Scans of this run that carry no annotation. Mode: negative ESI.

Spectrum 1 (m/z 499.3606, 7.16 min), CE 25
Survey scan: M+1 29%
  Peak m/z  Abundance
   125.095         87
   126.903          7
   127.978          6
   158.977         20
   164.925         10
   174.954         12
   187.095         41
   226.965         15
   231.225          7
   243.122         29
   250.895          9
   255.231        100
   261.132         40
   278.913          7
   294.886         33
   304.911         12
   362.878          7
   364.720          6
   453.717          8
   499.366         34

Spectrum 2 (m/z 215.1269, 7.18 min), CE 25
  Peak m/z  Abundance
   214.958          1
   215.008        100
   215.047          1
   215.056          1
   215.126          1

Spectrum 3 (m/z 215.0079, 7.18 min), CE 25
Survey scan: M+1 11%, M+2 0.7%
  Peak m/z  Abundance
   214.958          1
   215.008        100
   215.046          1
   215.056          1

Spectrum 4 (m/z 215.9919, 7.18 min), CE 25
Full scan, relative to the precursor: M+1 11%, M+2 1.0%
  Peak m/z  Abundance
   144.007          2
   215.992        100

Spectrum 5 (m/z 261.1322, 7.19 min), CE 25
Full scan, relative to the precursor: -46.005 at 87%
  Peak m/z  Abundance
    90.932          5
   125.095         45
   126.903         20
   146.921          4
   168.030          4
   187.096        100
   199.933          4
   214.924         14
   216.942          4
   227.805          7
   227.828          4
   261.133         48

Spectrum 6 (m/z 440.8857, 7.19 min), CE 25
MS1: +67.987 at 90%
  Peak m/z  Abundance
   102.039          6
   148.179          7
   158.977         11
   174.954         76
   231.881          7
   304.912        100
   408.793          7

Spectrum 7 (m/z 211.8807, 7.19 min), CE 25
  Peak m/z  Abundance
   126.903        100
   211.881         24

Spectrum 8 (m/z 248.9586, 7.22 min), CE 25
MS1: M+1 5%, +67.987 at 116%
  Peak m/z  Abundance
   112.984        100
   136.908          3
   180.911         32

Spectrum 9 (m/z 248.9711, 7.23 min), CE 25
  Peak m/z  Abundance
   112.984        100
   136.908          5
   180.910         31
   180.971          2
   248.971         98

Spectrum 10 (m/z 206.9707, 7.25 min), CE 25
  Peak m/z  Abundance
   118.991         15
   121.028          3
   139.000          2
   162.981        100
   164.893          2
   206.971         42

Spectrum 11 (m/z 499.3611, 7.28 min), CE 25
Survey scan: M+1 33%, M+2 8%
  Peak m/z  Abundance
   108.022          7
   110.909          6
   125.095         92
   158.976          9
   163.794          7
   168.006          7
   174.954         12
   187.096         46
   211.129          7
   226.963          9
   243.122         35
   245.143          7
   255.231        100
   261.133         46
   294.886         39
   304.912         11
   325.389          8
   489.821          9
   499.361         32

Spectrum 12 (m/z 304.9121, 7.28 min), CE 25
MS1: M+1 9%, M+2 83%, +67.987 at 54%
  Peak m/z  Abundance
   130.982          3
   146.937          2
   146.959         17
   158.977          7
   174.954        100
   304.913          4

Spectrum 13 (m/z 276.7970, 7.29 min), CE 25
  Peak m/z  Abundance
   126.903         40
   174.954          5
   231.259          2
   276.797        100

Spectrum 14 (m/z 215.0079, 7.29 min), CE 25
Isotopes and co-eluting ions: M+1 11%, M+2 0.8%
  Peak m/z  Abundance
   214.959          1
   214.969          1
   215.008        100
   215.046          1
   215.057          1
   215.126          1

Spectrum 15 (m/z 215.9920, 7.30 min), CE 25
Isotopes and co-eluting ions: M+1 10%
  Peak m/z  Abundance
   144.007          2
   215.992        100

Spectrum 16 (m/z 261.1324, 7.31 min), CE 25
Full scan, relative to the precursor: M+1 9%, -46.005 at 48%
  Peak m/z  Abundance
    90.932          6
   125.095         43
   126.903         17
   169.085          3
   187.096        100
   214.924         12
   261.132         55

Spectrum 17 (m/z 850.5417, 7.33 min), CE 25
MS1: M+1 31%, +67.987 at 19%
  Peak m/z  Abundance
   103.085         14
   110.913         16
   125.095         58
   171.101        100
   189.942         15
   201.110         32
   255.231         88
   278.312         14

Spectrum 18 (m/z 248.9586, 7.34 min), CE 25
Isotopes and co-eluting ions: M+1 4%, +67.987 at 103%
  Peak m/z  Abundance
   112.984        100
   136.908          2
   180.910         29

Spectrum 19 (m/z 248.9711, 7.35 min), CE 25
  Peak m/z  Abundance
   112.984        100
   136.908          3
   180.910         27
   248.971         81

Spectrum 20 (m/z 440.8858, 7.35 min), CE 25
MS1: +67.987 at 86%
  Peak m/z  Abundance
   110.952          9
   158.977         16
   174.954        100
   191.099          7
   304.911         95
   327.767          7
   396.726          8

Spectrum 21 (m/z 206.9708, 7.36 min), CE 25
  Peak m/z  Abundance
   118.991         15
   121.027          2
   138.999          3
   162.981        100
   164.894          3
   206.971         46

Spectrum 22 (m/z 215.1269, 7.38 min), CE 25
  Peak m/z  Abundance
   214.959          1
   214.969          1
   215.008        100
   215.047          1
   215.057          1
   215.126          1

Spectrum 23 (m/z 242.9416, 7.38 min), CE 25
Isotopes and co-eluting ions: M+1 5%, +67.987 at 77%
  Peak m/z  Abundance
   146.959         27
   174.954        100

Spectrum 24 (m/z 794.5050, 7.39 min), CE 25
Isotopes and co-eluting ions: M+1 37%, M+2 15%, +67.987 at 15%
  Peak m/z  Abundance
   112.984          2
   197.212          1
   317.020          1
   794.504        100

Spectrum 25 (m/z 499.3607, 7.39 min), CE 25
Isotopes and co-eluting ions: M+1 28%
  Peak m/z  Abundance
   110.913          8
   125.095         89
   126.903         11
   158.977         25
   164.925          7
   174.955         11
   187.096         51
   226.963         17
   243.122         35
   255.231        100
   261.131         45
   294.887         40
   304.911         11
   362.877          9
   499.366         39

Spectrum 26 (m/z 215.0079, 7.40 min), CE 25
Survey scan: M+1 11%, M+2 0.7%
  Peak m/z  Abundance
   214.958          1
   215.008        100
   215.047          1
   215.057          1
   215.127          1

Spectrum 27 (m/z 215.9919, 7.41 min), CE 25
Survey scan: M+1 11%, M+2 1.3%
  Peak m/z  Abundance
   144.007          2
   215.992        100

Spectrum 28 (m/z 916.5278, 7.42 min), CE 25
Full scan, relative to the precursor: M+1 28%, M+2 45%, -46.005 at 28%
  Peak m/z  Abundance
    83.026          9
   112.984        100
   144.868         12
   228.856         14

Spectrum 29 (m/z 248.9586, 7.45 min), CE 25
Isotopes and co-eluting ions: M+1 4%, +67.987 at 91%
  Peak m/z  Abundance
   112.984        100
   136.908          3
   180.910         32
   198.921          2

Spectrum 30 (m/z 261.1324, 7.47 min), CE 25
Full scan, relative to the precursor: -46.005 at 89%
  Peak m/z  Abundance
   110.913          4
   125.095         47
   126.903         23
   187.096        100
   214.925         11
   261.133         49

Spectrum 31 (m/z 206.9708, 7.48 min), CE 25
  Peak m/z  Abundance
   118.991         15
   121.028          3
   138.999          3
   162.981        100
   164.893          2
   206.971         42

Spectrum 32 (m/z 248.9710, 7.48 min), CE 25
  Peak m/z  Abundance
   112.984        100
   180.910         30
   227.224          2
   248.971         70

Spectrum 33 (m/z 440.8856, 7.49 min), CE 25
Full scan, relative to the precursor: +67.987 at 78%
  Peak m/z  Abundance
   110.918          8
   144.869          9
   158.977         16
   174.954         82
   224.921          8
   239.989          7
   304.912        100

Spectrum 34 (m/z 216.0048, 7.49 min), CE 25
  Peak m/z  Abundance
   144.007        100

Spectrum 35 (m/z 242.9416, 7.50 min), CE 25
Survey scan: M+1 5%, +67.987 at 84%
  Peak m/z  Abundance
   146.959         28
   174.954        100

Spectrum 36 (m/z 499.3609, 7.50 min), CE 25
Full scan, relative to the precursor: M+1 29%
  Peak m/z  Abundance
   125.095        100
   128.151          6
   158.976         19
   174.954         11
   187.095         40
   226.964         16
   243.122         47
   255.231         93
   261.132         53
   294.886         34
   304.911          6
   499.360         43

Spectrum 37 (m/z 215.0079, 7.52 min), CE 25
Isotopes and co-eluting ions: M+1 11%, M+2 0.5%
  Peak m/z  Abundance
   214.958          1
   215.008        100
   215.126          1

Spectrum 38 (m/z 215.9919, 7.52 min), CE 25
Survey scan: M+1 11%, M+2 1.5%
  Peak m/z  Abundance
   144.007          2
   215.992        100

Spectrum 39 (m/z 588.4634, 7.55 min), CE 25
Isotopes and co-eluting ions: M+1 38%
  Peak m/z  Abundance
   126.903          4
   144.870          1
   147.113          1
   166.139          1
   392.214          1
   588.463        100

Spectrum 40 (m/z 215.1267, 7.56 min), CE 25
  Peak m/z  Abundance
   214.958          1
   215.008        100
   215.047          1
   215.056          1
   215.125          1

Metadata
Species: Mus musculus
Instrument: Thermo Q Exactive Plus Orbitrap
Treatment: normal diet
Material: liver
Genotype: LBP overexpression knock-in (LBP KI/KI)
Time: 16 weeks
Method: negative mode, reversed phase C18
Run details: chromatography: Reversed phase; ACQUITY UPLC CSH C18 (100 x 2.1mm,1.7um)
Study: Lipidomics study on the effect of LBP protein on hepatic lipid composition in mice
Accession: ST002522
